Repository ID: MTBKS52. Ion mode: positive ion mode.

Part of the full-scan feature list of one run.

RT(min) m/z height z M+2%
16.39 101.011 7.0e0 - -
16.40 652.638 3.3e1 - -
16.40 635.623 2.9e1 - -
16.40 605.569 2.8e1 - -
16.40 603.576 2.6e1 - -
16.40 670.627 2.3e1 - -
16.40 141.000 2.2e1 - -
16.40 649.635 2.1e1 - -
16.40 542.566 1.7e1 - -
16.40 217.105 1.7e1 - -
16.40 339.352 1.6e1 - -
16.40 145.981 1.2e1 - -
16.40 466.453 7.1e0 - -
16.40 543.578 6.1e0 - -
16.41 662.657 3.6e1 - -
16.41 536.524 3.3e1 - -
16.41 624.198 2.7e1 - -
16.41 391.287 1.6e1 - -
16.41 149.023 1.3e1 - -
16.41 171.148 1.0e1 - -
16.41 241.887 1.0e1 - -
16.42 612.181 3.5e1 - -
16.42 413.269 2.1e1 - -
16.42 215.132 1.7e1 - -
16.42 142.095 6.8e0 - -
16.42 101.509 5.1e0 - -
16.43 602.564 4.1e1 - -
16.43 581.581 3.6e1 - -
16.43 524.512 3.5e1 - -
16.43 644.599 2.7e1 - -
16.43 715.198 1.6e1 - -
16.43 111.520 1.5e1 - -
16.43 615.156 1.3e1 - -
16.43 514.518 1.1e1 - -
16.43 112.517 7.4e0 - -
16.44 554.561 4.1e1 - -
16.44 182.193 2.9e1 - -
16.44 628.573 2.4e1 - -
16.44 561.506 1.9e1 - -
16.45 648.650 4.1e1 - -
16.45 622.625 3.9e1 - -
16.45 550.541 3.7e1 - -
16.45 406.333 2.4e1 - -
16.45 716.682 2.2e1 - -
16.45 506.471 1.8e1 - -
16.45 245.895 1.6e1 - -
16.45 170.099 1.6e1 - -
16.45 136.024 1.6e1 - -
16.45 147.933 1.5e1 - -
16.45 640.191 1.3e1 - -
16.46 624.190 2.7e1 - -
16.46 549.512 2.6e1 - -
16.46 665.673 2.2e1 - -
16.46 684.640 1.2e1 - -
16.46 632.605 3.7e1 - -
16.46 616.579 3.3e1 - -
16.46 686.646 1.7e1 - -
16.46 708.778 1.3e1 - -
16.46 639.213 1.2e1 - -
16.47 522.506 2.4e1 - -
16.47 583.599 1.9e1 - -
16.48 594.591 4.2e1 - -
16.48 526.536 3.1e1 - -
16.48 927.244 1.4e1 - -
16.48 452.391 7.6e0 - -
16.49 621.603 3.4e1 - -
16.49 601.538 2.0e1 - -
16.49 553.545 1.9e1 - -
16.49 705.524 1.3e1 - -
16.49 157.088 1.2e1 - -
16.49 102.073 1.1e1 - -
16.49 480.448 1.1e1 - -
16.50 574.527 3.4e1 - -
16.50 562.538 3.2e1 - -
16.50 619.590 2.4e1 - -
16.50 506.484 1.9e1 - -
16.50 647.630 1.9e1 - -
16.50 173.078 4.5e0 - -
16.51 582.598 4.2e1 - -
16.51 589.558 2.0e1 - -
16.51 110.021 1.2e1 - -
16.51 649.628 2.0e1 - -
16.51 533.473 2.0e1 - -
16.51 414.291 9.1e0 - -
16.51 732.727 7.8e0 - -
16.52 650.652 4.1e1 - -
16.52 664.660 2.6e1 - -
16.52 674.655 2.6e1 - -
16.52 142.099 1.2e1 - -
16.52 251.185 8.8e0 - -
16.52 113.016 6.1e0 - -
16.53 648.639 3.5e1 - -
16.53 581.594 1.9e1 - -
16.53 508.491 1.7e1 - -
16.53 124.086 9.9e0 - -
16.53 478.438 7.1e0 - -
16.54 539.524 2.5e1 - -
16.54 525.521 2.2e1 - -
16.54 597.517 1.5e1 - -
16.54 718.710 1.5e1 - -
16.55 636.638 3.6e1 - -
16.55 610.634 3.1e1 - -
16.55 638.655 2.3e1 - -
16.55 143.964 2.3e1 - -
16.55 217.114 2.0e1 - -
16.55 171.153 1.8e1 - -
16.55 663.652 1.8e1 - -
16.55 112.521 6.1e0 - -
16.55 112.112 5.1e0 - -
16.56 538.538 3.9e1 - -
16.56 714.689 1.2e1 - -
16.56 519.472 1.2e1 - -
16.57 602.565 3.4e1 - -
16.57 609.614 3.1e1 - -
16.57 523.495 2.7e1 - -
16.57 586.527 2.4e1 - -
16.57 184.985 2.4e1 - -
16.57 105.960 1.4e1 - -
16.57 679.670 1.1e1 - -
16.57 111.520 7.4e0 - -
16.57 564.555 4.2e1 - -
16.57 680.698 1.7e1 - -
16.57 141.986 1.4e1 - -
16.57 732.733 1.1e1 - -
16.58 550.532 3.9e1 - -
16.58 593.573 3.1e1 - -
16.58 105.956 1.3e1 - -
16.58 136.024 1.0e1 - -
16.59 565.545 2.8e1 - -
16.59 589.545 2.5e1 - -
16.59 556.569 1.9e1 - -
16.59 486.507 1.2e1 - -
16.59 173.086 9.1e0 - -
16.59 619.443 8.4e0 - -
16.60 574.523 2.6e1 - -
16.60 678.683 2.0e1 - -
16.60 170.100 1.2e1 - -
16.60 708.739 1.1e1 - -
16.61 581.571 2.2e1 - -
16.61 670.602 1.4e1 - -
16.62 359.247 1.4e1 - -
16.62 714.668 1.1e1 - -
16.62 286.914 5.1e0 - -
16.62 620.605 4.2e1 1 -
16.62 568.565 4.0e1 - -
16.62 604.571 3.8e1 - -
16.62 631.599 2.0e1 - -
16.62 535.497 1.7e1 - -
16.63 590.571 4.1e1 - -
16.63 510.488 2.5e1 - -
16.63 554.551 2.5e1 - -
16.63 665.683 1.9e1 - -
16.63 561.513 1.9e1 - -
16.63 553.555 1.9e1 - -
16.63 544.494 1.7e1 - -
16.63 143.965 1.6e1 - -
16.64 103.960 3.1e1 - -
16.64 630.591 2.9e1 - -
16.64 688.664 2.6e1 - -
16.64 601.550 1.5e1 - -
16.64 681.729 1.1e1 - -
16.64 171.155 9.1e0 - -
16.64 699.618 6.7e0 - -
16.64 747.741 5.1e0 - -
16.65 537.518 2.5e1 - -
16.65 646.618 2.5e1 - -
16.65 539.533 2.1e1 - -
16.65 102.093 1.6e1 - -
16.65 149.933 9.1e0 - -
16.66 578.557 3.6e1 - -
16.66 528.549 1.0e1 - -
16.66 685.638 9.3e0 - -
16.67 636.636 3.3e1 - -
16.67 658.610 2.8e1 - -
16.67 560.503 1.8e1 - -
16.67 525.497 1.6e1 - -
16.67 102.076 1.1e1 - -
16.67 689.679 1.1e1 - -
16.67 527.543 9.1e0 - -
16.68 664.676 2.8e1 - -
16.68 143.961 1.6e1 - -
16.68 590.559 3.9e1 - -
16.68 552.548 3.8e1 - -
16.68 784.571 2.5e1 - -
16.68 628.574 1.8e1 - -
16.69 443.345 1.7e1 - -
16.69 684.648 1.5e1 - -
16.69 629.590 1.3e1 - -
16.70 624.632 3.5e1 - -
16.70 676.667 2.6e1 - -
16.70 534.506 2.0e1 - -
16.70 609.609 2.0e1 - -
16.70 713.664 1.2e1 - -
16.70 259.159 1.1e1 - -
16.70 927.225 1.0e1 - -
16.70 339.352 8.6e0 - -
16.71 566.570 4.1e1 - -
16.71 577.541 2.5e1 - -
16.71 619.601 2.1e1 - -
16.71 569.576 2.0e1 - -
16.71 139.993 1.6e1 - -
16.71 105.955 1.3e1 - -
16.71 250.172 1.1e1 - -
16.72 139.989 2.2e1 - -
16.72 647.610 1.9e1 - -
16.72 518.474 1.4e1 - -
16.72 584.609 1.3e1 - -
16.73 596.607 4.4e1 - -
16.73 648.630 3.0e1 - -
16.73 563.514 2.6e1 - -
16.73 690.677 2.1e1 - -
16.73 226.961 1.0e1 - -
16.73 365.893 5.1e0 - -
16.73 662.665 3.3e1 - -
16.73 672.629 3.2e1 - -
16.73 581.579 2.3e1 - -
16.73 563.532 2.2e1 - -
16.73 488.396 1.0e1 - -
16.73 500.522 7.1e0 - -
16.74 554.571 3.4e1 - -
16.74 635.632 3.1e1 - -
16.74 548.506 2.6e1 - -
16.74 394.314 2.3e1 - -
16.74 663.657 1.7e1 - -
16.74 639.689 1.3e1 - -
16.75 939.591 1.8e1 - -
16.75 593.457 1.8e1 - -
16.75 487.361 1.6e1 - -
16.75 611.632 1.4e1 - -
16.75 718.736 1.2e1 - -
16.75 170.101 1.1e1 - -
16.76 605.586 2.5e1 - -
16.76 686.651 1.7e1 - -
16.76 407.355 5.1e0 - -
16.77 632.621 3.9e1 - -
16.77 650.650 3.8e1 - -
16.77 675.668 1.5e1 - -
16.77 143.966 1.2e1 - -
16.77 668.600 8.7e0 - -
16.77 147.934 7.1e0 - -
16.78 602.559 3.0e1 - -
16.78 616.577 2.9e1 - -
16.78 603.561 2.1e1 - -
16.78 617.571 2.0e1 - -
16.78 684.631 1.9e1 - -
16.78 679.665 1.5e1 - -
16.78 599.519 1.5e1 - -
16.79 607.579 2.9e1 - -
16.79 103.958 2.1e1 - -
16.79 100.509 1.0e1 - -
16.79 548.516 3.4e1 - -
16.79 534.493 1.9e1 - -
16.79 257.136 1.2e1 - -
16.80 414.272 3.5e1 - -
16.80 614.546 2.2e1 - -
16.80 666.684 2.0e1 - -
16.80 687.638 1.8e1 - -
16.80 355.284 1.4e1 - -
16.80 599.613 5.1e0 - -
16.81 554.555 3.7e1 - -
16.81 670.615 1.9e1 - -
16.81 663.667 1.9e1 - -
16.81 571.605 1.0e1 - -
16.81 583.474 8.1e0 - -
16.82 634.629 4.2e1 - -
16.82 564.546 4.1e1 - -
16.82 660.649 3.1e1 - -
16.82 513.518 1.6e1 - -
16.83 590.566 3.9e1 - -
16.83 588.544 3.1e1 - -
16.83 524.520 3.0e1 - -
16.83 217.112 1.9e1 - -
16.84 593.583 2.2e1 - -
16.84 506.474 1.8e1 - -
16.84 273.173 3.9e1 - -
16.84 576.548 3.5e1 - -
16.84 646.632 3.4e1 - -
16.84 619.590 3.0e1 - -
16.84 633.604 2.5e1 - -
16.84 574.526 2.4e1 - -
16.84 496.498 1.9e1 - -
16.84 468.466 7.1e0 - -
16.85 624.643 3.4e1 - -
16.85 636.647 2.8e1 - -
16.85 547.480 1.7e1 - -
16.85 631.587 1.6e1 - -
16.85 441.308 1.1e1 - -
16.85 492.434 1.0e1 - -
16.86 406.341 2.2e1 - -
16.86 672.649 1.9e1 - -
16.87 647.631 2.3e1 - -
16.87 597.615 2.2e1 - -
16.87 392.289 2.1e1 - -
16.87 575.522 1.9e1 - -
16.88 632.607 4.0e1 - -
16.88 622.613 3.9e1 - -
16.88 676.672 3.1e1 - -
16.88 546.492 2.5e1 - -
16.88 510.503 2.4e1 - -
16.88 591.565 2.0e1 - -
16.88 569.591 1.6e1 - -
16.88 705.703 1.3e1 - -
16.88 730.717 1.1e1 - -
16.89 554.567 3.2e1 1 -
16.89 680.682 2.2e1 - -
16.89 659.616 1.9e1 - -
16.89 561.519 1.9e1 - -
16.89 521.486 1.6e1 - -
16.89 667.696 1.1e1 - -
16.90 618.594 4.1e1 - -
16.90 646.620 3.2e1 - -
16.90 507.473 1.3e1 - -
16.90 693.695 1.3e1 - -
16.90 514.546 1.1e1 - -
16.90 345.250 7.1e0 - -
16.90 642.614 1.7e1 - -
16.90 558.479 1.4e1 - -
16.90 105.954 1.1e1 - -
16.91 540.553 3.3e1 - -
16.91 562.530 2.9e1 - -
16.91 581.588 2.8e1 - -
16.91 686.660 2.2e1 - -
16.91 559.496 1.9e1 - -
16.91 615.566 1.7e1 - -
16.92 604.577 4.2e1 - -
16.92 672.627 2.8e1 - -
16.92 579.549 2.4e1 - -
16.92 704.706 2.3e1 - -
16.92 512.524 1.9e1 - -
16.92 508.492 1.8e1 - -
16.92 170.101 1.1e1 - -
16.93 664.678 2.9e1 - -
16.93 553.547 2.2e1 - -
16.93 124.089 1.7e1 - -
16.93 687.664 1.7e1 - -
16.94 674.668 2.4e1 - -
16.94 265.968 1.9e1 - -
16.94 229.144 1.6e1 - -
16.95 602.561 3.4e1 - -
16.95 588.542 2.9e1 - -
16.95 603.568 2.3e1 - -
16.95 532.479 2.0e1 - -
16.95 665.658 1.5e1 - -
16.95 658.508 1.5e1 - -
16.95 498.494 1.4e1 - -
16.95 658.621 3.7e1 - -
16.95 579.565 2.1e1 - -
16.95 570.595 1.8e1 - -
16.95 129.992 1.6e1 - -
16.96 526.540 3.1e1 - -
16.96 535.491 2.2e1 - -
16.96 560.516 2.1e1 - -
16.97 632.608 4.4e1 - -
16.97 619.595 2.3e1 - -
16.97 651.659 2.0e1 - -
16.97 703.700 1.3e1 - -
16.99 248.162 2.0e1 - -
16.99 149.024 1.4e1 - -
16.99 613.527 1.4e1 - -
17.00 303.307 4.2e1 - -
17.00 341.368 3.7e1 - -
17.00 209.157 2.1e1 - -
17.00 643.574 1.8e1 - -
17.00 520.489 1.5e1 - -
17.00 544.474 9.1e0 - -
17.01 591.566 2.4e1 - -
17.01 649.642 2.3e1 - -
17.01 254.247 1.0e1 - -
17.01 182.191 3.6e1 - -
17.04 508.492 2.7e1 - -
17.05 554.554 4.1e1 - -
17.05 716.717 2.2e1 - -
17.05 542.561 1.9e1 - -
17.06 550.533 4.1e1 - -
17.06 562.533 3.6e1 - -
17.06 658.614 3.2e1 - -
17.06 648.642 4.4e1 - -
17.06 548.524 3.3e1 - -
17.06 561.517 2.5e1 - -
17.06 744.749 1.1e1 - -
17.07 524.516 4.4e1 - -
17.07 590.556 4.3e1 - -
17.07 581.591 3.0e1 - -
17.07 587.521 2.5e1 - -
17.08 602.556 3.8e1 - -
17.08 678.687 3.7e1 - -
17.08 616.570 3.6e1 - -
17.08 575.546 2.7e1 - -
17.08 393.304 1.9e1 - -
17.08 559.506 1.5e1 - -
17.09 607.596 4.4e1 - -
17.09 619.595 3.3e1 - -
17.09 630.597 3.3e1 - -
17.09 567.563 3.2e1 - -
17.09 577.542 2.6e1 - -
17.09 670.629 2.5e1 - -
17.09 506.466 1.4e1 - -
17.10 688.673 3.9e1 - -
17.10 758.745 1.4e1 - -
17.10 488.411 9.1e0 - -
